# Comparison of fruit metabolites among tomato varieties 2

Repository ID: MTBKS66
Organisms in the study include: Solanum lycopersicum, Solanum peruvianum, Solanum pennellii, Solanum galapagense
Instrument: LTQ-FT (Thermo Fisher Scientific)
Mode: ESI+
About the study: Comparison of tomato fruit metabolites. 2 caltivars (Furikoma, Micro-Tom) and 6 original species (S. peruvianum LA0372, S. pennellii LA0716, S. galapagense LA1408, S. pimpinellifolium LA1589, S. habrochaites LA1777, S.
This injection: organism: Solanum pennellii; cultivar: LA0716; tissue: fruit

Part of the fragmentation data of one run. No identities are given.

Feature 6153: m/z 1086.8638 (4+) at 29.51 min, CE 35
605.5044 : 13, 710.5577 : 20, 714.1700 : 33, 767.1268 : 26, 778.1531 : 24,
1029.8645 : 22, 1045.2382 : 35, 1209.7672 : 19, 1210.6558 : 13, 1393.9805 : 12,
1394.7189 : 22, 1404.7837 : 23, 1405.5692 : 100, 1406.3201 : 19, 1458.4020 : 27,
1566.3070 : 11, 1567.0804 : 76, 1567.7998 : 27

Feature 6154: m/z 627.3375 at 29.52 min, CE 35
308.9017 : 8, 337.1651 : 5, 362.6654 : 6, 383.3292 : 14, 397.3002 : 12,
413.2547 : 8, 414.2093 : 10, 415.3181 : 28, 426.8077 : 5, 461.4517 : 6,
477.4691 : 5, 484.0682 : 5, 485.3098 : 8, 536.3656 : 5, 584.2759 : 7,
603.3032 : 7, 609.2210 : 100, 610.3196 : 11

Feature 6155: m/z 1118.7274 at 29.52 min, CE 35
761.0652 : 25, 794.5134 : 32, 795.4992 : 21, 824.7131 : 38, 938.0944 : 39,
956.6022 : 100, 1000.6127 : 11, 1045.7761 : 40, 1086.4791 : 42, 1098.8669 : 20,
1100.6456 : 15

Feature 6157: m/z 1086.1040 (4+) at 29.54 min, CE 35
605.2830 : 14, 710.3995 : 12, 714.0401 : 24, 766.8837 : 19, 769.4785 : 19,
777.9486 : 35, 937.0553 : 12, 948.1262 : 11, 1029.4016 : 13, 1044.8093 : 61,
1209.6289 : 24, 1210.6167 : 10, 1393.9272 : 37, 1404.9835 : 68, 1405.8126 : 9,
1426.6526 : 13, 1457.5957 : 9, 1566.6809 : 100

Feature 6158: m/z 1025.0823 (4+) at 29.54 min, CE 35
588.4731 : 39, 670.2610 : 52, 726.4198 : 39, 734.2369 : 35, 833.5229 : 38,
841.9823 : 42, 845.6487 : 32, 863.2305 : 43, 893.8380 : 59, 896.1976 : 61,
914.2440 : 31, 928.4324 : 27, 943.1068 : 100, 989.1240 : 34, 1106.5193 : 80,
1198.6533 : 38, 1200.1766 : 93, 1248.2135 : 26

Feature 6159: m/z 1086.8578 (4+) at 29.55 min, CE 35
605.3727 : 12, 710.6277 : 13, 714.1047 : 17, 767.0561 : 17, 778.1642 : 20,
937.4725 : 11, 1029.2792 : 9, 1030.1321 : 15, 1045.1189 : 37, 1209.6235 : 13,
1210.5742 : 16, 1228.8311 : 11, 1393.8480 : 9, 1394.5901 : 17, 1405.6162 : 100,
1458.6460 : 13, 1566.5824 : 25, 1567.3895 : 72

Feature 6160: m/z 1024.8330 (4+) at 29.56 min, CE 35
364.8517 : 5, 553.6322 : 4, 573.1761 : 11, 977.4045 : 60, 1007.3381 : 24,
1191.6807 : 20, 1248.7825 : 100, 1357.7338 : 6

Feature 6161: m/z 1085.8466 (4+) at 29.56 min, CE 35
572.0570 : 27, 593.2618 : 20, 666.7853 : 22, 816.6711 : 25, 858.3960 : 26,
923.8159 : 57, 948.1545 : 27, 953.3868 : 27, 961.5797 : 26, 1028.8834 : 45,
1127.3115 : 31, 1209.5371 : 19, 1409.3293 : 20, 1426.7325 : 100, 1494.9789 : 25,
1554.8002 : 37, 1678.5437 : 25, 1733.6683 : 18

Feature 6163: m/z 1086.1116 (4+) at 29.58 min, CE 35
605.5608 : 21, 714.0769 : 20, 766.7968 : 15, 767.5129 : 12, 778.0630 : 29,
1044.7560 : 45, 1135.6530 : 11, 1209.5414 : 28, 1210.5350 : 15, 1229.0219 : 14,
1337.4264 : 11, 1393.7228 : 20, 1404.9971 : 100, 1405.7598 : 21, 1427.8551 : 11,
1458.0538 : 23, 1566.5846 : 98, 1567.3757 : 11

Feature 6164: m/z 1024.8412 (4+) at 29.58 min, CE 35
582.1967 : 23, 682.2788 : 15, 683.5421 : 12, 716.1239 : 20, 734.4183 : 32,
766.3563 : 14, 824.5569 : 26, 829.7529 : 20, 850.4545 : 40, 862.7928 : 22,
863.6429 : 13, 872.1766 : 44, 942.8043 : 47, 965.5048 : 58, 1098.1357 : 34,
1189.9259 : 57, 1248.6562 : 100, 1283.6737 : 57

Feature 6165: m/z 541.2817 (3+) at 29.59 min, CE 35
491.3568 : 14, 497.8437 : 3, 509.7607 : 9, 525.6232 : 5, 679.9921 : 5,
736.4919 : 100

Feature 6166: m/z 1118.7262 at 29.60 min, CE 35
474.1882 : 69, 501.3047 : 64, 938.4526 : 88, 956.1184 : 100, 957.4307 : 86,
1001.1208 : 38

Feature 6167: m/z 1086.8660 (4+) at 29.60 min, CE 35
605.4984 : 29, 713.8696 : 21, 714.6196 : 25, 767.2386 : 29, 769.5508 : 25,
778.1435 : 31, 1029.8444 : 38, 1045.1659 : 75, 1209.4564 : 29, 1393.9086 : 30,
1394.6835 : 23, 1405.0613 : 85, 1405.6678 : 47, 1406.2728 : 45, 1458.6759 : 31,
1566.5477 : 32, 1567.2213 : 100, 1568.0374 : 34

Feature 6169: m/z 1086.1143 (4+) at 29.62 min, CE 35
605.6257 : 18, 710.5980 : 11, 713.8651 : 13, 767.0937 : 14, 769.4655 : 16,
778.2041 : 31, 948.2787 : 18, 1029.5657 : 25, 1030.5933 : 13, 1044.9058 : 39,
1209.5601 : 21, 1229.3784 : 16, 1264.4075 : 14, 1393.8871 : 14, 1394.5690 : 13,
1405.0238 : 65, 1405.7838 : 51, 1567.0957 : 100

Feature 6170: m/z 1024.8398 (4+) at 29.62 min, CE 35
453.3391 : 19, 488.4459 : 21, 550.4734 : 43, 667.2959 : 29, 942.9718 : 100,
1106.5920 : 22, 1248.7310 : 23, 1470.3813 : 11

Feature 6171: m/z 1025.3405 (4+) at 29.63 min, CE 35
678.9102 : 10, 696.1066 : 14, 716.2972 : 39, 732.9485 : 14, 734.2068 : 86,
766.6305 : 16, 788.4502 : 10, 822.6713 : 26, 845.2207 : 22, 862.7522 : 11,
863.4585 : 100, 878.3138 : 16, 885.5438 : 15, 896.1694 : 32, 999.7485 : 11,
1249.0657 : 17, 1283.4572 : 10, 1402.7428 : 11

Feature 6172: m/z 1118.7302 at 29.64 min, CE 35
733.0426 : 58, 784.5697 : 14, 809.2574 : 46, 1020.2657 : 100, 1071.6180 : 51,
1100.3792 : 32

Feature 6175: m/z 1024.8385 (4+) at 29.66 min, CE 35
570.2272 : 13, 576.8413 : 13, 583.2854 : 26, 588.3126 : 18, 734.4087 : 87,
776.4180 : 34, 827.2576 : 24, 845.1948 : 19, 860.4211 : 10, 863.2131 : 100,
899.5762 : 13, 914.1357 : 20, 999.0774 : 26, 1006.6924 : 13, 1135.7009 : 37,
1155.4818 : 23, 1248.8612 : 41, 1404.4669 : 19

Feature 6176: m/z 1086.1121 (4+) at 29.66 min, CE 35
714.0189 : 39, 767.1412 : 20, 769.6191 : 18, 777.8711 : 28, 778.4890 : 18,
834.3096 : 12, 948.1449 : 18, 1029.8008 : 32, 1044.9149 : 56, 1209.5343 : 43,
1229.0781 : 21, 1393.5370 : 14, 1394.3176 : 22, 1404.5723 : 64, 1405.1853 : 76,
1458.2782 : 14, 1566.1687 : 33, 1566.9106 : 100

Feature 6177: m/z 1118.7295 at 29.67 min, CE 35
380.3498 : 75, 591.3540 : 67, 716.2512 : 41, 725.9880 : 83, 782.3845 : 100,
1072.4286 : 57

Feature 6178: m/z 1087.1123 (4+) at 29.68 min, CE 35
710.5842 : 17, 714.1285 : 27, 778.2996 : 28, 779.0731 : 20, 1030.1501 : 18,
1045.2440 : 43, 1209.6243 : 21, 1210.6721 : 16, 1229.8422 : 16, 1394.6737 : 49,
1405.0549 : 30, 1405.8958 : 76, 1406.7195 : 16, 1458.6228 : 18, 1459.3976 : 18,
1566.5387 : 21, 1567.5605 : 100, 1568.4496 : 19

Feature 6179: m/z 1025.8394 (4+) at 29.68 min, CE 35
588.4355 : 10, 716.4867 : 10, 734.3708 : 46, 788.4017 : 10, 801.1063 : 10,
863.4136 : 100, 894.0930 : 11, 896.4132 : 28, 913.9463 : 15, 914.7961 : 11,
915.8005 : 11, 942.7922 : 43, 943.9241 : 21, 950.4280 : 15, 1002.1068 : 10,
1106.7889 : 10, 1107.6187 : 21, 1136.0411 : 23

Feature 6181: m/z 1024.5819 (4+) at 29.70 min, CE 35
588.3451 : 10, 664.2301 : 8, 734.3199 : 54, 812.1863 : 10, 845.3258 : 12,
863.2246 : 100, 887.5912 : 14, 896.3654 : 26, 929.2257 : 5, 942.4064 : 24,
943.2368 : 10, 950.3353 : 17, 953.2227 : 6, 1001.5177 : 8, 1007.4183 : 8,
1074.8695 : 20, 1162.5095 : 6, 1531.2787 : 6

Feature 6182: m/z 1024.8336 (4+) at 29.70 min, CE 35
607.3879 : 38, 718.4781 : 36, 787.2390 : 100, 792.9076 : 14, 867.1370 : 23,
935.9053 : 20, 994.1711 : 8, 1006.3728 : 27, 1007.4376 : 60, 1239.1964 : 35,
1530.9484 : 43

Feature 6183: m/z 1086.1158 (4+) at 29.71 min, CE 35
605.6392 : 15, 710.2184 : 19, 714.0912 : 41, 766.8699 : 12, 769.4321 : 17,
777.9928 : 20, 891.0873 : 10, 1029.3768 : 18, 1044.8246 : 34, 1209.5330 : 25,
1229.1375 : 17, 1394.1058 : 18, 1399.0630 : 8, 1404.8784 : 100, 1405.9064 : 16,
1457.5427 : 17, 1458.2211 : 19, 1566.5027 : 84

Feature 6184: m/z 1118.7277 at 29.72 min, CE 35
556.8906 : 78, 810.2926 : 32, 954.2277 : 32, 959.4360 : 11, 1005.2701 : 49,
1009.9388 : 100, 1031.6083 : 16, 1101.6567 : 52

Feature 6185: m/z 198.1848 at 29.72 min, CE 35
67.0742 : 17, 68.9992 : 39, 71.0531 : 10, 79.0636 : 10, 81.0909 : 43,
82.9761 : 92, 86.1214 : 18, 93.0750 : 33, 97.0494 : 100, 100.0337 : 38,
107.1186 : 56, 110.0476 : 7, 114.1159 : 26, 121.0746 : 47, 123.1364 : 11,
125.1692 : 14, 135.1159 : 11, 139.0876 : 7

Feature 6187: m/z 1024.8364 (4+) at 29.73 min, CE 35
588.4822 : 24, 652.3265 : 18, 682.5753 : 39, 687.9790 : 52, 693.4064 : 41,
700.5445 : 22, 762.0703 : 29, 788.3239 : 18, 792.9536 : 30, 863.5834 : 100,
888.3529 : 27, 942.5461 : 25, 1007.1804 : 22, 1098.3503 : 46, 1190.8080 : 41,
1340.7074 : 23, 1348.9589 : 26, 1869.4852 : 43

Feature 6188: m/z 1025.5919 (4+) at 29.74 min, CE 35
349.1058 : 15, 699.7608 : 18, 734.3146 : 14, 766.1514 : 24, 845.2097 : 23,
863.3723 : 100, 914.4351 : 13, 922.7090 : 17, 942.9596 : 29, 1004.3486 : 19,
1041.3763 : 14, 1050.5066 : 21, 1107.3406 : 13, 1127.6912 : 33, 1155.9181 : 14,
1283.8054 : 22, 1349.7493 : 13, 1445.5814 : 13

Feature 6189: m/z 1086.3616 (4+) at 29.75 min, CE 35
605.4858 : 9, 654.0158 : 11, 710.3369 : 14, 714.0735 : 11, 769.2510 : 12,
777.9335 : 21, 891.4363 : 8, 947.9930 : 14, 1030.0701 : 8, 1036.5453 : 10,
1038.9725 : 11, 1044.7383 : 28, 1209.4666 : 15, 1223.8286 : 9, 1394.0341 : 19,
1404.9557 : 100, 1458.2228 : 13, 1566.4948 : 76
